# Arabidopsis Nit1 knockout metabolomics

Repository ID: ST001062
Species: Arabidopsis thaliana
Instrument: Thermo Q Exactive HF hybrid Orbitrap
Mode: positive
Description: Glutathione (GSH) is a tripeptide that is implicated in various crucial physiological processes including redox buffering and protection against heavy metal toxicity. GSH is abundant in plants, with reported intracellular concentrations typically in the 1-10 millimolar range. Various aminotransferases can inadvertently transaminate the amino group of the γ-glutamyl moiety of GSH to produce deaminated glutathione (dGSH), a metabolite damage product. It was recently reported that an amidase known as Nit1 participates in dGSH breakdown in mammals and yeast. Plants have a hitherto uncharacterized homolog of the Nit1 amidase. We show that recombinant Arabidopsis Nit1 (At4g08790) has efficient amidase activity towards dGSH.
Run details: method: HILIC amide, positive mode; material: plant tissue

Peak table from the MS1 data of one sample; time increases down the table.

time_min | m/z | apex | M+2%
2.72 | 352.1507 | 7.2e6 | -
2.72 | 387.2017 | 5.9e6 | -
2.72 | 223.1331 | 4.6e6 | -
2.72 | 132.0656 | 2.0e6 | -
2.72 | 114.0551 | 2.0e6 | -
2.72 | 370.1217 | 1.9e6 | -
2.72 | 266.1601 | 1.7e6 | -
2.72 | 173.0711 | 1.4e6 | -
2.72 | 152.1071 | 1.2e6 | -
2.72 | 139.9148 | 1.1e6 | -
2.72 | 221.1175 | 9.9e5 | -
2.72 | 385.1860 | 9.4e5 | -
2.73 | 80.1342 | 2.1e6 | -
2.73 | 506.2390 | 1.8e6 | -
2.75 | 162.1312 | 1.8e6 | -
2.75 | 418.2075 | 6.2e6 | -
2.75 | 245.0658 | 1.5e6 | -
2.75 | 399.1258 | 1.3e6 | -
2.75 | 356.0727 | 1.1e6 | -
2.75 | 239.1280 | 1.1e6 | -
2.75 | 160.0758 | 1.0e6 | -
2.77 | 88.1122 | 5.8e6 | -
2.77 | 131.0638 | 2.1e6 | -
2.78 | 457.2336 | 5.1e6 | -
2.78 | 88.5150 | 1.1e6 | -
2.78 | 192.0504 | 4.7e6 | -
2.78 | 156.1384 | 2.7e6 | -
2.79 | 280.1030 | 2.8e6 | -
2.80 | 114.1279 | 4.9e6 | -
2.80 | 282.1549 | 1.9e6 | -
2.80 | 322.1863 | 1.1e6 | -
2.80 | 183.0653 | 9.7e5 | -
2.80 | 118.1227 | 2.6e6 | -
2.81 | 100.0758 | 7.4e6 | -
2.81 | 111.0918 | 3.2e6 | -
2.81 | 347.0612 | 1.7e6 | -
2.81 | 147.0917 | 1.2e6 | -
2.82 | 91.0543 | 2.1e6 | -
2.82 | 132.1384 | 1.7e6 | -
2.82 | 109.0761 | 1.5e6 | -
2.83 | 204.1132 | 1.5e6 | -
2.84 | 209.1286 | 5.1e6 | -
2.84 | 121.0761 | 9.9e5 | -
2.85 | 147.0442 | 7.4e6 | -
2.85 | 364.0877 | 4.7e6 | -
2.85 | 298.1863 | 2.6e6 | -
2.85 | 161.1107 | 1.7e6 | -
2.85 | 181.0859 | 1.6e6 | -
2.85 | 356.1709 | 1.2e6 | -
2.85 | 293.1233 | 1.0e6 | -
2.86 | 432.1868 | 7.4e6 | -
2.86 | 386.1210 | 6.8e6 | -
2.86 | 409.1108 | 6.6e6 | -
2.86 | 310.1499 | 3.8e6 | -
2.86 | 795.2321 | 2.6e6 | -
2.86 | 790.2768 | 2.1e6 | -
2.86 | 192.0421 | 1.8e6 | -
2.86 | 281.1597 | 1.1e6 | -
2.87 | 142.0976 | 2.2e6 | -
2.87 | 118.0652 | 2.2e6 | -
2.88 | 111.0918 | 4.4e6 | -
2.88 | 119.0493 | 3.2e6 | -
2.88 | 265.1076 | 1.4e6 | -
2.88 | 232.1196 | 1.2e6 | -
2.88 | 101.0367 | 1.2e6 | -
2.88 | 225.0552 | 1.2e6 | -
2.89 | 225.0627 | 5.4e6 | -
2.89 | 406.1607 | 3.9e6 | -
2.89 | 91.0543 | 3.1e6 | -
2.89 | 207.0538 | 2.7e6 | -
2.89 | 193.0496 | 1.4e6 | -
2.89 | 242.1025 | 1.3e6 | -
2.89 | 179.0704 | 1.2e6 | -
2.89 | 92.0370 | 1.1e6 | -
2.89 | 176.0426 | 1.0e6 | -
2.90 | 130.1227 | 3.8e6 | -
2.90 | 225.1373 | 1.2e6 | -
2.91 | 209.1538 | 7.0e6 | -
2.91 | 406.2440 | 4.0e6 | -
2.91 | 219.1127 | 2.5e6 | -
2.91 | 225.0589 | 2.4e6 | -
2.91 | 227.1642 | 1.7e6 | -
2.91 | 200.0919 | 1.6e6 | -
2.91 | 568.2395 | 1.6e6 | -
2.91 | 368.0836 | 1.3e6 | -
2.91 | 207.0505 | 1.3e6 | -
2.91 | 371.2068 | 1.3e6 | -
2.92 | 598.2499 | 5.7e6 | 10
2.92 | 539.2322 | 9.8e5 | -
2.93 | 210.1568 | 9.9e5 | -
2.93 | 407.2473 | 9.6e5 | -
2.94 | 124.0871 | 1.5e6 | -
2.95 | 118.1227 | 1.2e6 | -
2.96 | 194.1177 | 3.8e6 | -
2.96 | 135.1168 | 2.9e6 | -
2.96 | 113.0346 | 2.8e6 | -
2.96 | 280.1285 | 1.0e6 | -
2.97 | 538.2288 | 3.9e6 | -
2.97 | 191.1431 | 3.1e6 | -
2.97 | 299.0530 | 2.0e6 | -
2.97 | 129.1023 | 2.0e6 | -
2.97 | 289.0557 | 1.7e6 | -
2.97 | 92.0370 | 1.2e6 | -
2.97 | 190.1076 | 1.1e6 | -
2.97 | 217.1265 | 1.1e6 | -
2.97 | 283.0792 | 1.0e6 | -
2.97 | 198.1126 | 9.7e5 | -
2.97 | 476.2283 | 3.7e6 | 4
2.98 | 113.0597 | 1.5e6 | -
2.99 | 88.0758 | 2.8e6 | -
3.00 | 113.0346 | 3.5e6 | -
3.00 | 117.0733 | 2.3e6 | -
3.00 | 101.1075 | 1.4e6 | -
3.00 | 134.0999 | 9.8e5 | -
3.00 | 100.0758 | 7.4e6 | -
3.01 | 60.0811 | 7.3e6 | -
3.01 | 95.0605 | 4.4e6 | -
3.02 | 149.0962 | 7.3e6 | -
3.02 | 163.1118 | 6.1e6 | -
3.02 | 161.1326 | 5.7e6 | -
3.02 | 189.1275 | 5.6e6 | -
3.02 | 425.1575 | 3.9e6 | 7
3.02 | 123.0805 | 3.4e6 | -
3.02 | 432.2594 | 2.9e6 | -
3.02 | 119.0857 | 2.9e6 | -
3.02 | 179.1432 | 2.6e6 | -
3.02 | 118.0652 | 2.5e6 | -
3.02 | 113.0598 | 2.4e6 | -
3.02 | 165.1275 | 2.0e6 | -
3.02 | 197.1174 | 1.6e6 | -
3.02 | 107.0856 | 1.4e6 | -
3.02 | 151.0754 | 1.3e6 | -
3.02 | 409.1836 | 1.3e6 | -
3.02 | 339.1078 | 1.2e6 | -
3.02 | 121.1013 | 1.2e6 | -
3.02 | 147.1169 | 1.1e6 | -
3.02 | 445.2548 | 1.1e6 | -
3.02 | 141.0408 | 3.4e6 | -
3.02 | 296.1706 | 1.4e6 | -
3.02 | 114.0551 | 1.3e6 | -
3.02 | 143.0816 | 1.2e6 | -
3.02 | 446.2750 | 9.8e5 | -
3.02 | 143.0565 | 9.7e5 | -
3.03 | 61.0844 | 1.2e6 | -
3.04 | 204.1134 | 3.3e6 | -
3.04 | 141.0005 | 1.8e6 | -
3.05 | 158.0272 | 5.1e6 | -
3.05 | 97.0762 | 2.4e6 | -
3.05 | 124.0870 | 2.2e6 | -
3.05 | 192.0691 | 1.5e6 | -
3.06 | 180.1020 | 5.7e6 | -
3.06 | 328.1968 | 2.8e6 | -
3.06 | 128.1070 | 2.5e6 | -
3.06 | 139.9148 | 1.8e6 | -
3.06 | 148.1140 | 1.1e6 | -
3.09 | 279.2591 | 3.6e6 | -
3.09 | 104.4007 | 2.1e6 | -
3.09 | 67.5491 | 2.1e6 | -
3.09 | 92.0369 | 1.2e6 | -
3.09 | 105.4167 | 5.1e6 | -
3.09 | 102.8211 | 5.0e6 | -
3.09 | 67.5502 | 1.5e6 | -
3.09 | 103.2203 | 1.3e6 | -
3.10 | 416.4328 | 6.7e6 | -
3.10 | 103.8151 | 6.1e6 | -
3.11 | 104.3995 | 5.6e6 | -
3.11 | 103.8161 | 3.6e6 | -
3.12 | 108.1321 | 1.4e6 | -
3.13 | 104.0885 | 4.5e6 | -
3.13 | 105.4178 | 2.4e6 | -
3.14 | 158.0272 | 5.2e6 | -
3.14 | 232.1198 | 1.3e6 | -
3.14 | 102.1027 | 1.1e6 | -
3.15 | 310.1499 | 2.3e6 | -
3.15 | 133.0795 | 1.1e6 | -
3.16 | 100.0758 | 7.7e6 | -
3.16 | 120.0843 | 3.4e6 | -
3.16 | 224.0769 | 1.6e6 | -
3.16 | 278.1237 | 1.2e6 | -
3.17 | 86.0965 | 4.2e6 | -
3.18 | 286.2744 | 6.7e6 | -
3.18 | 95.0857 | 2.8e6 | -
3.18 | 381.1144 | 1.8e6 | -
3.18 | 199.0603 | 9.4e5 | -
3.19 | 85.0285 | 5.7e6 | -
3.19 | 180.0868 | 3.0e6 | -
3.19 | 208.1367 | 2.1e6 | -
3.19 | 268.2639 | 1.8e6 | -
3.19 | 193.0862 | 1.5e6 | -
3.19 | 165.1276 | 1.4e6 | -
3.19 | 144.1133 | 1.3e6 | -
3.19 | 127.0391 | 3.2e6 | -
3.20 | 145.0497 | 7.1e6 | -
3.20 | 175.0603 | 6.0e6 | -
3.20 | 99.0918 | 4.2e6 | -
3.20 | 163.0602 | 3.7e6 | -
3.20 | 210.0974 | 1.5e6 | -
3.20 | 109.0285 | 1.2e6 | -
3.21 | 125.1075 | 1.2e6 | -
3.23 | 340.0523 | 3.4e6 | 8
